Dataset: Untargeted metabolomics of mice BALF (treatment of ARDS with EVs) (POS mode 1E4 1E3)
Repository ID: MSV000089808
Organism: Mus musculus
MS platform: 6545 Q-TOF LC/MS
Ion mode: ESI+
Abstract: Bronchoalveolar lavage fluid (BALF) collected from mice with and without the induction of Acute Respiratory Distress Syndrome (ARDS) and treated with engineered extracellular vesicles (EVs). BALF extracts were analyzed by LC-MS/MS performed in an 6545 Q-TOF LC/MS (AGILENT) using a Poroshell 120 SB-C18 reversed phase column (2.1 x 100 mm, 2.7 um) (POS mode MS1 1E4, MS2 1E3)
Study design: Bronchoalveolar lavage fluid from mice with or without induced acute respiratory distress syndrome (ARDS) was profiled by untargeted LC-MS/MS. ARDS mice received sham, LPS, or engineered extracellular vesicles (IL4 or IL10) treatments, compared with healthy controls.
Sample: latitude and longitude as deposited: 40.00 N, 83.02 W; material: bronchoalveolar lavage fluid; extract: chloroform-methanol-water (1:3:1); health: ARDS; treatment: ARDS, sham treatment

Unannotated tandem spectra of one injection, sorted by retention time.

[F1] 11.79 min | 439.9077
133.084 = 1; 144.076 = 1; 166.091 = 2; 210.118 = 2; 220.111 = 1; 347.250 = 1; 361.784 = 1; 439.908 = 100

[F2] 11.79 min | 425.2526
124.081 = 2; 133.085 = 2; 166.091 = 1; 210.118 = 2; 221.137 = 1; 232.133 = 1; 243.153 = 1; 257.814 = 1; 276.164 = 1; 346.181 = 1; 425.253 = 100

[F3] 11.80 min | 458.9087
89.061 = 26; 117.089 = 7; 145.019 = 8; 174.075 = 7; 175.055 = 8; 176.059 = 9; 215.055 = 7; 233.070 = 19; 234.070 = 7; 237.063 = 6; 262.128 = 6; 277.094 = 9; 369.841 = 7; 428.484 = 6; 429.222 = 7; 432.207 = 6; 437.901 = 100; 438.235 = 49; 439.912 = 5; 443.219 = 21; 443.892 = 19; 451.898 = 6

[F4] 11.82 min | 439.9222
67.016 = 22; 73.027 = 9; 73.066 = 5; 80.053 = 18; 89.061 = 100; 102.068 = 8; 124.083 = 8; 131.070 = 4; 132.056 = 5; 133.086 = 39; 144.080 = 7; 166.090 = 9; 177.112 = 13; 188.102 = 5; 221.138 = 5; 305.159 = 4; 425.226 = 4; 437.238 = 5

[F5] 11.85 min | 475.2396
189.045 = 9; 215.063 = 8; 233.070 = 31; 234.076 = 8; 259.087 = 6; 277.096 = 22; 303.112 = 5; 321.121 = 8; 430.888 = 9; 445.226 = 33; 445.937 = 7; 459.904 = 100; 460.238 = 60; 460.744 = 4; 463.258 = 4

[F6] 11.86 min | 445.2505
64.008 = 5; 73.030 = 7; 73.064 = 9; 80.055 = 13; 89.060 = 100; 90.063 = 10; 102.069 = 7; 131.061 = 27; 133.088 = 17; 144.071 = 9; 174.072 = 9; 175.085 = 7; 177.115 = 7; 184.060 = 6; 196.085 = 13; 218.101 = 7; 221.139 = 5; 240.112 = 5; 402.201 = 4

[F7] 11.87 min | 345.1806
67.014 = 49; 89.061 = 73; 111.042 = 82; 129.013 = 35; 133.084 = 43; 152.063 = 100; 189.045 = 56; 195.059 = 66; 196.083 = 43; 209.013 = 59; 210.110 = 36; 211.101 = 62; 215.051 = 45; 233.048 = 39; 233.066 = 46; 240.110 = 48; 262.128 = 39; 271.136 = 42; 284.144 = 82; 306.152 = 64; 309.882 = 35; 312.976 = 60

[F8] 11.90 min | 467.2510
67.016 = 3; 87.042 = 1; 89.060 = 8; 130.047 = 1; 133.087 = 5; 135.097 = 1; 144.077 = 3; 166.094 = 2; 169.099 = 1; 177.114 = 1; 178.117 = 1; 188.107 = 2; 195.062 = 1; 218.102 = 1; 232.126 = 2; 233.069 = 1; 277.095 = 1; 303.114 = 1; 394.204 = 1; 438.856 = 1; 452.912 = 4; 467.253 = 100

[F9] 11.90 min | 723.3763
616.550 = 1; 663.096 = 1; 696.517 = 1; 700.371 = 21; 700.879 = 6; 701.372 = 2; 712.798 = 1; 713.877 = 1; 719.464 = 2; 721.776 = 1; 723.377 = 100

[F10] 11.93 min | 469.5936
73.064 = 21; 89.029 = 36; 89.059 = 100; 111.041 = 37; 132.058 = 28; 133.087 = 33; 135.091 = 31; 166.082 = 51; 173.068 = 20; 175.056 = 43; 177.077 = 29; 261.128 = 21; 263.105 = 33; 272.199 = 20; 276.060 = 25; 342.162 = 44; 424.318 = 24; 425.213 = 32; 435.768 = 40; 439.902 = 32; 452.892 = 20; 454.916 = 33

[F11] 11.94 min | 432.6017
89.059 = 40; 102.068 = 54; 123.907 = 37; 133.087 = 83; 155.099 = 10; 177.113 = 100; 199.120 = 14; 219.117 = 27; 221.139 = 99; 243.152 = 66; 265.165 = 74; 287.178 = 14; 331.199 = 16; 331.363 = 15; 334.945 = 13; 351.208 = 20; 353.220 = 44; 354.220 = 44; 375.726 = 12; 415.251 = 23; 422.256 = 15; 428.264 = 21

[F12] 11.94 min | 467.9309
67.016 = 22; 73.065 = 8; 89.061 = 100; 90.060 = 7; 100.991 = 6; 131.067 = 6; 133.057 = 10; 133.087 = 58; 144.077 = 36; 166.092 = 7; 175.054 = 10; 177.111 = 28; 210.112 = 10; 221.139 = 10; 233.070 = 10; 259.088 = 8; 262.127 = 7; 315.156 = 9; 365.149 = 12; 409.173 = 6; 447.247 = 6; 453.241 = 14

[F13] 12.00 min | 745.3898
453.840 = 1; 455.100 = 1; 713.397 = 1; 716.851 = 2; 722.385 = 15; 722.893 = 5; 723.669 = 1; 741.823 = 2; 742.324 = 2; 743.099 = 2; 745.390 = 100

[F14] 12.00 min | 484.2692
67.015 = 1; 89.060 = 6; 100.114 = 1; 111.041 = 10; 122.059 = 1; 133.087 = 3; 144.069 = 1; 175.055 = 2; 195.062 = 2; 199.093 = 2; 212.095 = 2; 219.081 = 2; 221.111 = 1; 394.235 = 1; 440.903 = 1; 484.268 = 100

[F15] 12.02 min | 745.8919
233.071 = 6; 700.377 = 5; 722.387 = 100; 722.890 = 83; 723.391 = 37

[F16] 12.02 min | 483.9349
220.108 = 1; 276.158 = 1; 477.268 = 1; 483.935 = 100

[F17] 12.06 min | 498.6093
491.594 = 1; 498.610 = 100

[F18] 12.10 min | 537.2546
432.948 = 1; 509.255 = 2; 515.949 = 1; 518.857 = 2; 521.239 = 1; 521.572 = 2; 521.915 = 4; 522.152 = 1; 522.902 = 2; 525.636 = 2; 527.267 = 2; 531.579 = 1; 537.254 = 100

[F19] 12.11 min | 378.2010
111.040 = 1; 175.084 = 1; 223.055 = 1; 263.140 = 1; 314.780 = 1; 362.741 = 2; 367.434 = 1; 369.455 = 1; 373.454 = 2; 378.201 = 100

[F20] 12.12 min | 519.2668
131.058 = 5; 145.016 = 8; 189.044 = 17; 233.071 = 19; 243.114 = 5; 259.084 = 7; 277.100 = 15; 303.114 = 5; 445.228 = 15; 454.236 = 5; 459.904 = 9; 460.237 = 5; 474.576 = 10; 474.915 = 8; 489.254 = 27; 489.590 = 21; 489.922 = 6; 497.932 = 9; 498.247 = 5; 503.931 = 100; 504.268 = 61; 504.597 = 37

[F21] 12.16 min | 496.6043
242.069 = 1; 243.149 = 1; 314.757 = 1; 344.889 = 1; 449.792 = 1; 452.255 = 1; 489.593 = 1; 491.298 = 8; 491.663 = 1; 494.687 = 1; 496.605 = 100

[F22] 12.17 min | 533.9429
189.045 = 11; 233.071 = 27; 277.096 = 13; 321.123 = 4; 474.579 = 4; 489.252 = 7; 489.589 = 12; 503.932 = 18; 504.265 = 19; 504.599 = 13; 504.940 = 5; 518.605 = 100; 518.941 = 67; 519.275 = 33

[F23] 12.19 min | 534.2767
249.088 = 2; 518.608 = 26; 518.943 = 12; 519.270 = 7; 519.608 = 3; 523.086 = 1; 534.278 = 100

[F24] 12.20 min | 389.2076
73.065 = 30; 87.023 = 22; 88.017 = 17; 89.060 = 100; 90.066 = 19; 100.992 = 13; 111.042 = 50; 133.055 = 17; 133.088 = 31; 144.077 = 11; 161.080 = 12; 172.024 = 14; 174.072 = 16; 175.053 = 28; 177.122 = 14; 196.087 = 12; 220.079 = 11; 240.109 = 27; 262.122 = 19; 262.142 = 21; 277.100 = 15; 284.139 = 34

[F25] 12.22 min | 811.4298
621.381 = 1; 728.668 = 2; 728.750 = 1; 728.788 = 1; 729.441 = 2; 780.427 = 1; 788.427 = 14; 788.633 = 1; 788.855 = 1; 788.923 = 6; 789.289 = 1; 789.332 = 1; 789.426 = 1; 801.921 = 1; 802.602 = 2; 807.223 = 1; 811.431 = 100

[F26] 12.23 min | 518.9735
67.016 = 9; 80.055 = 15; 89.060 = 100; 90.063 = 4; 102.069 = 4; 130.046 = 4; 131.062 = 30; 133.087 = 49; 144.079 = 8; 152.060 = 8; 166.090 = 7; 174.078 = 5; 175.093 = 4; 177.113 = 17; 189.046 = 4; 196.086 = 15

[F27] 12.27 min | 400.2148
177.115 = 2; 199.119 = 1; 204.774 = 1; 258.318 = 2; 263.138 = 2; 316.359 = 1; 367.991 = 2; 369.141 = 1; 395.216 = 3; 396.212 = 2; 396.728 = 4; 397.844 = 1; 400.218 = 100

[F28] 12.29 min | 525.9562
89.061 = 2; 133.085 = 1; 177.112 = 2; 221.140 = 1; 243.147 = 1; 295.687 = 1; 309.196 = 1; 465.262 = 1; 473.360 = 1; 490.978 = 1; 502.316 = 1; 509.587 = 1; 513.273 = 2; 520.232 = 1; 520.636 = 4; 520.981 = 1; 521.554 = 2; 525.955 = 100

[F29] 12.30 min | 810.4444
231.140 = 1; 708.771 = 2; 712.268 = 1; 724.936 = 2; 773.560 = 2; 778.435 = 1; 778.945 = 1; 788.446 = 1; 810.443 = 100

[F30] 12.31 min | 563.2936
189.043 = 9; 196.085 = 5; 233.072 = 20; 277.098 = 18; 303.112 = 5; 459.904 = 5; 474.580 = 5; 474.915 = 6; 489.597 = 5; 498.253 = 5; 504.597 = 6; 518.608 = 8; 518.944 = 12; 533.281 = 29; 533.617 = 27; 533.947 = 10; 547.957 = 100; 548.290 = 92; 548.630 = 59

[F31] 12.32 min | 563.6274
100.989 = 1; 461.436 = 2; 483.079 = 1; 533.612 = 1; 542.293 = 1; 547.956 = 25; 548.291 = 23; 548.627 = 6; 548.961 = 4; 549.276 = 1; 557.291 = 2; 563.627 = 100

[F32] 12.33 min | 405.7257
133.083 = 3; 155.079 = 1; 177.111 = 1; 188.103 = 2; 210.116 = 2; 232.129 = 3; 233.069 = 1; 233.786 = 1; 263.139 = 3; 287.173 = 1; 307.131 = 1; 329.171 = 1; 359.183 = 2; 361.206 = 1; 391.148 = 1; 393.936 = 3; 394.203 = 1; 400.993 = 1; 401.965 = 5; 402.008 = 4; 402.239 = 2; 405.725 = 100

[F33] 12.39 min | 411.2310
102.070 = 3; 133.087 = 3; 157.088 = 1; 177.111 = 1; 199.126 = 1; 219.110 = 1; 220.170 = 1; 221.141 = 2; 233.783 = 1; 243.156 = 2; 248.794 = 2; 263.132 = 3; 265.147 = 5; 292.819 = 3; 296.908 = 1; 301.155 = 2; 307.161 = 3; 384.086 = 1; 397.232 = 2; 400.450 = 1; 406.211 = 1; 411.232 = 100

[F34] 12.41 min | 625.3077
158.110 = 4; 445.087 = 1; 485.879 = 2; 529.782 = 6; 534.218 = 1; 553.293 = 1; 574.741 = 6; 577.207 = 6; 580.974 = 1; 607.866 = 1; 609.290 = 2; 609.635 = 1; 609.975 = 2; 620.189 = 5; 620.752 = 1; 622.403 = 1; 622.559 = 1; 622.747 = 1; 622.924 = 1; 625.308 = 100

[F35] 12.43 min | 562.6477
67.015 = 1; 89.059 = 2; 133.087 = 2; 190.094 = 2; 257.792 = 1; 276.152 = 1; 322.188 = 2; 469.272 = 1; 496.568 = 1; 542.654 = 1; 543.323 = 1; 548.294 = 2; 555.661 = 2; 556.291 = 1; 556.347 = 1; 557.323 = 1; 562.652 = 100

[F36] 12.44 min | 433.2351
59.051 = 3; 67.016 = 5; 87.046 = 3; 89.059 = 8; 111.044 = 5; 126.066 = 5; 129.039 = 3; 131.031 = 3; 133.085 = 10; 144.080 = 9; 175.054 = 3; 176.070 = 4; 177.115 = 4; 188.100 = 3; 219.081 = 8; 233.069 = 8; 262.126 = 3; 393.196 = 3; 400.452 = 3; 422.231 = 5; 423.894 = 3; 433.234 = 100

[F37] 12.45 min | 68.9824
68.984 = 100; 68.999 = 13

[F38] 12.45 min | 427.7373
87.041 = 1; 133.087 = 1; 144.067 = 1; 188.105 = 1; 220.987 = 1; 249.134 = 1; 263.136 = 2; 279.842 = 3; 287.181 = 1; 309.189 = 3; 324.176 = 3; 395.356 = 2; 410.218 = 1; 413.004 = 2; 415.710 = 1; 417.290 = 1; 418.216 = 2; 421.183 = 2; 423.770 = 3; 424.003 = 2; 427.738 = 100

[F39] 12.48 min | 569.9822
73.063 = 1; 89.060 = 2; 287.181 = 1; 317.697 = 2; 344.884 = 1; 546.805 = 1; 549.679 = 1; 550.331 = 5; 550.664 = 2; 562.967 = 1; 564.658 = 2; 564.993 = 1; 569.983 = 100

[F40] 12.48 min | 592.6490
233.072 = 2; 562.627 = 1; 570.984 = 1; 571.999 = 3; 572.164 = 1; 572.342 = 2; 572.670 = 2; 576.637 = 3; 577.305 = 15; 577.640 = 10; 577.977 = 2; 578.098 = 1; 579.152 = 3; 586.339 = 1; 586.668 = 2; 590.242 = 1; 592.647 = 100

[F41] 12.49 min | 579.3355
133.084 = 1; 168.103 = 1; 177.115 = 1; 543.973 = 1; 546.672 = 1; 563.302 = 1; 564.988 = 1; 579.335 = 100

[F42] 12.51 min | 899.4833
516.853 = 1; 852.785 = 1; 876.478 = 6; 876.983 = 3; 877.959 = 2; 889.953 = 1; 890.064 = 1; 890.702 = 1; 899.482 = 100

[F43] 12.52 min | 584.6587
177.116 = 1; 396.761 = 1; 549.034 = 1; 564.689 = 2; 565.012 = 1; 581.292 = 1; 584.659 = 100

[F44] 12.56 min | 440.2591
67.016 = 2; 80.056 = 2; 87.045 = 2; 124.080 = 2; 155.081 = 2; 168.107 = 1; 177.112 = 5; 199.123 = 2; 221.141 = 3; 243.155 = 4; 254.144 = 3; 265.167 = 4; 272.829 = 2; 273.148 = 2; 324.202 = 1; 347.705 = 3; 425.356 = 2; 435.026 = 3; 435.257 = 6; 435.520 = 4; 435.758 = 3; 440.262 = 100

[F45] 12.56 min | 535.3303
55.046 = 1; 117.089 = 3; 133.086 = 6; 199.127 = 7; 221.138 = 4; 309.185 = 3; 309.884 = 1; 331.199 = 3; 397.237 = 2; 404.788 = 3; 423.760 = 3; 448.706 = 2; 459.275 = 2; 486.002 = 3; 488.857 = 1; 503.041 = 3; 517.328 = 2; 520.320 = 2; 524.186 = 6; 525.962 = 3; 533.051 = 8; 535.328 = 100

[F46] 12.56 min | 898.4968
813.278 = 1; 858.514 = 1; 866.489 = 2; 888.976 = 1; 889.521 = 2; 889.780 = 2; 889.975 = 1; 893.920 = 1; 895.847 = 2; 896.034 = 2; 898.497 = 100

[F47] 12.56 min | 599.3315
89.057 = 1; 134.086 = 1; 243.157 = 1; 391.194 = 1; 579.347 = 3; 579.683 = 2; 584.656 = 2; 593.448 = 2; 594.009 = 3; 599.333 = 100

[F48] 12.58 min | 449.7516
89.060 = 2; 111.076 = 2; 177.083 = 1; 177.109 = 1; 219.118 = 3; 256.171 = 2; 265.165 = 2; 287.166 = 1; 313.818 = 2; 375.198 = 2; 403.164 = 1; 439.259 = 1; 440.023 = 1; 444.768 = 2; 444.993 = 3; 445.080 = 1; 445.239 = 2; 445.769 = 3; 446.041 = 3; 446.099 = 1; 446.257 = 3; 449.753 = 100

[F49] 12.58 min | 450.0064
67.015 = 39; 73.031 = 22; 73.063 = 12; 80.055 = 25; 89.060 = 90; 90.063 = 18; 102.069 = 17; 111.059 = 15; 124.080 = 20; 131.059 = 69; 133.087 = 100; 144.073 = 13; 146.070 = 15; 152.060 = 36; 161.081 = 15; 166.090 = 12; 175.085 = 11; 177.112 = 36; 196.086 = 22; 218.098 = 22; 359.176 = 14; 373.195 = 12

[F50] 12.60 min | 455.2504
133.085 = 2; 160.047 = 3; 166.095 = 2; 168.105 = 2; 219.109 = 3; 262.129 = 2; 265.166 = 4; 277.817 = 3; 336.222 = 3; 406.725 = 1; 444.243 = 1; 444.491 = 3; 444.738 = 2; 449.732 = 3; 450.250 = 1; 450.280 = 3; 450.494 = 2; 450.771 = 1; 451.000 = 2; 451.521 = 4; 451.776 = 3; 455.252 = 100

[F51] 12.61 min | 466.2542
67.016 = 5; 86.018 = 2; 89.061 = 9; 133.086 = 5; 144.079 = 3; 147.067 = 2; 166.091 = 3; 167.941 = 2; 177.111 = 4; 188.106 = 2; 189.044 = 3; 210.116 = 3; 254.147 = 3; 277.096 = 2; 284.139 = 2; 315.153 = 3; 341.091 = 2; 433.985 = 3; 444.483 = 3; 455.247 = 6; 455.509 = 3; 466.255 = 100

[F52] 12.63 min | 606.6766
89.059 = 3; 144.077 = 2; 177.112 = 1; 265.164 = 1; 287.156 = 1; 322.198 = 3; 370.935 = 1; 542.653 = 2; 585.659 = 1; 586.685 = 1; 587.392 = 1; 591.980 = 3; 592.337 = 2; 595.328 = 2; 600.664 = 2; 601.338 = 2; 601.689 = 2; 606.677 = 100

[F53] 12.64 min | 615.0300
89.061 = 3; 133.085 = 2; 144.075 = 2; 155.100 = 2; 188.102 = 1; 279.826 = 2; 280.158 = 2; 314.853 = 2; 320.180 = 2; 423.265 = 2; 436.287 = 2; 512.485 = 2; 542.909 = 2; 553.564 = 1; 581.318 = 2; 594.688 = 3; 595.075 = 3; 608.686 = 6; 608.752 = 2; 609.018 = 3; 609.330 = 1; 615.032 = 100

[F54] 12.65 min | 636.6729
223.131 = 1; 587.997 = 1; 615.348 = 1; 616.031 = 1; 616.557 = 1; 617.391 = 2; 621.335 = 18; 621.673 = 5; 621.996 = 6; 627.428 = 2; 636.673 = 100

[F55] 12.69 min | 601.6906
89.059 = 1; 133.084 = 2; 177.111 = 2; 188.099 = 2; 199.123 = 2; 199.774 = 1; 276.152 = 1; 386.214 = 1; 491.587 = 1; 558.011 = 1; 578.991 = 1; 580.670 = 1; 581.010 = 1; 584.347 = 1; 595.683 = 1; 601.688 = 100

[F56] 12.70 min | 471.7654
89.058 = 3; 188.111 = 1; 234.789 = 3; 243.153 = 3; 300.188 = 2; 307.908 = 3; 323.871 = 6; 361.944 = 2; 368.713 = 2; 375.344 = 2; 444.465 = 3; 450.007 = 2; 457.786 = 2; 459.488 = 2; 466.777 = 3; 467.025 = 3; 467.786 = 8; 468.023 = 3; 468.063 = 4; 468.090 = 3; 468.288 = 2; 471.767 = 100

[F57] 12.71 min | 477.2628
87.045 = 1; 144.077 = 2; 190.101 = 1; 221.141 = 1; 222.158 = 1; 259.898 = 1; 276.154 = 1; 292.905 = 1; 307.164 = 1; 331.188 = 2; 352.200 = 2; 410.234 = 1; 466.256 = 1; 468.933 = 1; 472.010 = 2; 472.035 = 2; 472.268 = 2; 472.512 = 1; 472.762 = 3; 473.282 = 1; 473.510 = 2; 477.263 = 100

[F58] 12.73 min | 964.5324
902.420 = 1; 910.193 = 1; 925.547 = 1; 932.017 = 1; 932.519 = 1; 933.039 = 1; 939.633 = 2; 939.756 = 1; 942.241 = 1; 942.502 = 1; 946.743 = 1; 959.214 = 1; 962.187 = 2; 962.492 = 2; 964.536 = 100

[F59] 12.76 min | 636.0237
89.059 = 5; 133.084 = 1; 144.080 = 2; 144.129 = 1; 292.829 = 3; 361.736 = 2; 398.104 = 1; 492.288 = 4; 498.298 = 1; 503.987 = 1; 529.324 = 1; 609.233 = 1; 614.333 = 1; 614.669 = 3; 617.352 = 2; 621.333 = 3; 621.667 = 3; 630.704 = 2; 631.799 = 3; 632.311 = 1; 636.027 = 100

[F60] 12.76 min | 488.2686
89.061 = 1; 211.120 = 2; 243.122 = 2; 243.148 = 2; 265.159 = 1; 382.221 = 1; 391.975 = 1; 418.272 = 1; 425.239 = 1; 441.102 = 1; 460.294 = 1; 476.524 = 1; 477.255 = 1; 477.507 = 3; 483.264 = 1; 483.286 = 1; 483.532 = 1; 484.268 = 4; 484.536 = 2; 488.272 = 100
